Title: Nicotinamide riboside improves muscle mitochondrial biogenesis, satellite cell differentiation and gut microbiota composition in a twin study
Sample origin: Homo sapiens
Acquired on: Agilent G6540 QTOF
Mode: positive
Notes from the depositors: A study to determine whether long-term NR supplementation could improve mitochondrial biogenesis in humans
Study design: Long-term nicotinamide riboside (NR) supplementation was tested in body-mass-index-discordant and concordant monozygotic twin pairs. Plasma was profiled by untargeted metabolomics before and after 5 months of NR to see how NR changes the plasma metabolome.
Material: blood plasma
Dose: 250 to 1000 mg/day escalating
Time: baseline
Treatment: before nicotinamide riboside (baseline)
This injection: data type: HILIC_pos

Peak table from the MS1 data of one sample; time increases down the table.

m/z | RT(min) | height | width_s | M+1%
283.187 | 0.78 | 5.5e2 | 3 | -
703.535 | 0.78 | 5.5e2 | 4 | -
692.542 | 0.78 | 4.6e2 | 4 | -
125.090 | 0.78 | 4.3e2 | 7 | -
192.139 | 0.79 | 2.0e3 | 17 | -
226.180 | 0.79 | 8.9e2 | 5 | -
166.158 | 0.79 | 5.3e2 | 5 | -
823.545 | 0.79 | 4.5e2 | 7 | -
416.352 | 0.80 | 2.0e3 | 3 | -
664.458 | 0.80 | 1.3e3 | 18 | -
364.249 | 0.81 | 1.1e3 | 5 | -
332.261 | 0.81 | 8.1e2 | 6 | -
565.569 | 0.81 | 7.7e2 | 7 | -
538.539 | 0.81 | 5.9e2 | 13 | -
131.164 | 0.81 | 4.9e2 | 5 | -
454.381 | 0.81 | 3.7e2 | 4 | -
515.414 | 0.82 | 1.5e3 | 15 | 35
364.306 | 0.82 | 5.3e2 | 4 | -
528.417 | 0.82 | 4.6e2 | 6 | -
325.203 | 0.82 | 4.5e2 | 12 | -
386.290 | 0.84 | 2.0e3 | 6 | -
584.262 | 0.84 | 1.2e3 | 11 | -
207.078 | 0.84 | 1.0e3 | 2 | -
146.059 | 0.84 | 1.0e3 | 2 | -
351.328 | 0.84 | 1.0e3 | 8 | -
557.446 | 0.84 | 9.6e2 | 18 | -
58.064 | 0.84 | 6.2e2 | 3 | -
496.338 | 0.84 | 5.7e2 | 3 | -
601.469 | 0.84 | 5.5e2 | 20 | -
802.538 | 0.84 | 5.0e2 | 10 | -
209.163 | 0.84 | 4.5e2 | 4 | -
262.253 | 0.84 | 4.3e2 | 5 | -
498.400 | 0.84 | 3.8e2 | 6 | -
682.364 | 0.85 | 1.7e3 | 3 | 26
333.300 | 0.85 | 8.5e2 | 18 | -
738.505 | 0.85 | 7.4e2 | 6 | -
378.325 | 0.85 | 7.1e2 | 10 | -
385.350 | 0.85 | 6.6e2 | 16 | -
229.198 | 0.85 | 5.5e2 | 4 | -
230.175 | 0.85 | 4.9e2 | 8 | -
172.133 | 0.86 | 2.1e3 | 3 | 22
288.290 | 0.86 | 1.7e3 | 12 | -
226.159 | 0.86 | 1.6e3 | 38 | -
428.381 | 0.86 | 8.0e2 | 13 | -
255.159 | 0.86 | 7.3e2 | 4 | -
672.525 | 0.86 | 5.4e2 | 49 | -
629.501 | 0.86 | 3.8e2 | 8 | -
428.337 | 0.87 | 1.1e3 | 11 | -
199.128 | 0.87 | 8.6e2 | 15 | -
340.354 | 0.87 | 7.6e2 | 10 | -
195.186 | 0.87 | 6.1e2 | 9 | -
410.346 | 0.87 | 5.5e2 | 8 | -
440.386 | 0.87 | 5.1e2 | 6 | -
157.170 | 0.87 | 4.9e2 | 9 | -
244.191 | 0.88 | 1.7e3 | 16 | -
105.954 | 0.88 | 1.6e3 | 18 | -
227.174 | 0.88 | 1.5e3 | 13 | -
537.535 | 0.88 | 1.4e3 | 18 | -
1358.828 | 0.88 | 1.1e3 | 3 | 99
466.359 | 0.88 | 7.7e2 | 4 | -
90.935 | 0.88 | 6.3e2 | 9 | -
172.170 | 0.88 | 5.2e2 | 4 | -
464.334 | 0.88 | 4.9e2 | 4 | -
396.355 | 0.88 | 4.9e2 | 6 | -
408.332 | 0.88 | 4.5e2 | 5 | -
334.308 | 0.88 | 4.0e2 | 3 | -
349.295 | 0.88 | 3.9e2 | 7 | -
444.368 | 0.89 | 1.8e3 | 4 | -
282.279 | 0.89 | 9.9e2 | 13 | -
102.091 | 0.89 | 6.4e2 | 2 | -
366.371 | 0.89 | 5.9e2 | 6 | -
902.472 | 0.89 | 5.6e2 | 2 | -
137.113 | 0.89 | 4.9e2 | 9 | -
359.262 | 0.89 | 4.7e2 | 4 | -
256.174 | 0.89 | 4.2e2 | 6 | -
364.341 | 0.90 | 1.7e3 | 18 | -
435.236 | 0.90 | 1.6e3 | 4 | -
299.140 | 0.90 | 1.6e3 | 4 | -
532.439 | 0.90 | 1.3e3 | 18 | -
96.044 | 0.90 | 1.2e3 | 4 | -
285.188 | 0.90 | 1.1e3 | 3 | -
336.316 | 0.90 | 8.9e2 | 9 | -
193.143 | 0.90 | 6.9e2 | 18 | -
600.257 | 0.90 | 6.2e2 | 4 | -
585.476 | 0.90 | 6.1e2 | 24 | -
924.016 | 0.90 | 4.8e2 | 12 | -
308.294 | 0.91 | 1.7e3 | 38 | 34
142.087 | 0.91 | 8.1e2 | 4 | -
168.121 | 0.91 | 7.5e2 | 7 | -
391.342 | 0.91 | 6.9e2 | 23 | -
287.233 | 0.91 | 6.5e2 | 5 | -
148.112 | 0.91 | 5.6e2 | 32 | -
266.105 | 0.91 | 3.8e2 | 4 | -
139.123 | 0.92 | 1.5e3 | 14 | -
301.118 | 0.92 | 1.4e3 | 15 | -
301.216 | 0.92 | 1.4e3 | 5 | -
336.217 | 0.92 | 1.3e3 | 4 | -
129.102 | 0.92 | 1.2e3 | 9 | -
833.648 | 0.92 | 1.2e3 | 4 | -
803.606 | 0.92 | 1.1e3 | 6 | -
